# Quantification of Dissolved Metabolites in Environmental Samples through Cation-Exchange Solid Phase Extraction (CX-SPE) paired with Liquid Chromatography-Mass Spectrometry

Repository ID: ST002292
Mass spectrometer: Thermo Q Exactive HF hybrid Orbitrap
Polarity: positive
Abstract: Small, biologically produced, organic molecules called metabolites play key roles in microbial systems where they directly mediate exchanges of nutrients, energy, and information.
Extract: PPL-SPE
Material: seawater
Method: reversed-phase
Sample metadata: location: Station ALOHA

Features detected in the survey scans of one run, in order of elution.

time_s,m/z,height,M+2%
320,188.564,4.1e5,-
320,211.097,2.8e5,-
320,256.155,1.4e5,-
320,105.034,1.3e5,-
320,538.264,7.0e4,-
321,212.144,1.0e5,-
322,568.310,1.5e5,-
322,310.129,1.3e5,-
323,216.159,1.3e5,-
323,152.098,9.1e4,-
323,188.563,4.1e5,-
323,198.149,6.9e4,-
323,228.160,6.0e4,-
323,123.097,1.2e5,-
323,357.236,1.0e5,-
324,463.230,6.2e4,-
325,180.175,3.6e5,-
325,163.148,1.5e5,-
325,213.146,1.2e5,-
326,191.164,1.6e5,-
326,236.222,9.3e4,-
326,418.291,4.9e5,-
326,395.216,4.3e5,-
326,206.094,2.4e5,-
326,226.607,1.1e5,-
326,123.117,6.8e4,-
326,411.180,6.6e4,-
327,355.223,8.2e4,-
327,321.170,6.7e4,-
328,407.170,7.1e4,-
328,642.347,8.2e4,-
328,188.563,4.4e5,-
328,563.347,7.0e4,-
329,294.134,8.5e4,-
329,562.344,2.6e5,-
329,573.265,1.8e5,36
329,551.284,1.4e5,-
329,596.341,7.0e4,-
329,567.299,6.6e4,-
330,248.222,8.6e4,-
330,195.138,1.0e5,-
330,139.112,8.5e4,-
331,169.086,7.0e4,-
331,469.339,6.5e4,-
331,258.207,8.3e4,-
332,136.022,1.2e5,-
332,155.107,1.1e5,-
332,188.563,3.9e5,-
333,428.250,1.1e5,-
333,228.138,1.1e5,-
334,258.149,1.1e5,-
335,125.096,7.7e4,-
337,296.141,6.1e4,-
337,339.158,6.6e4,-
339,443.075,7.0e4,-
339,293.196,3.6e5,-
340,310.223,2.3e5,-
340,158.190,1.4e5,-
340,315.178,3.2e5,-
340,338.254,1.2e5,-
340,111.021,3.2e5,-
340,177.091,7.6e4,-
341,612.337,2.0e5,32
343,281.004,4.7e5,-
343,227.125,3.2e5,-
343,222.170,2.8e5,-
343,498.402,7.9e4,-
344,453.344,3.6e5,-
344,250.201,2.6e5,-
344,227.175,6.2e4,-
344,216.095,1.7e5,-
345,312.254,1.1e5,-
345,308.207,6.8e4,-
346,423.165,7.4e4,-
346,322.186,6.7e4,-
347,123.081,1.3e5,-
347,151.112,3.6e5,-
347,220.133,1.0e5,-
348,188.563,3.9e5,-
349,95.086,9.5e4,-
350,153.127,2.5e5,-
350,216.196,2.3e5,-
350,193.120,2.2e5,-
350,472.276,9.6e4,-
350,395.170,9.1e4,-
350,146.073,7.5e4,-
350,437.181,6.5e4,-
350,188.165,2.0e5,-
350,354.239,1.5e5,-
351,135.117,7.2e4,-
351,119.086,7.0e4,-
351,121.101,1.6e5,-
351,369.286,1.5e5,-
351,343.202,8.3e4,-
351,216.160,3.4e5,38
351,221.115,2.4e5,-
351,163.112,1.3e5,-
351,227.128,9.4e4,-
351,145.101,7.0e4,-
352,272.186,1.1e5,-
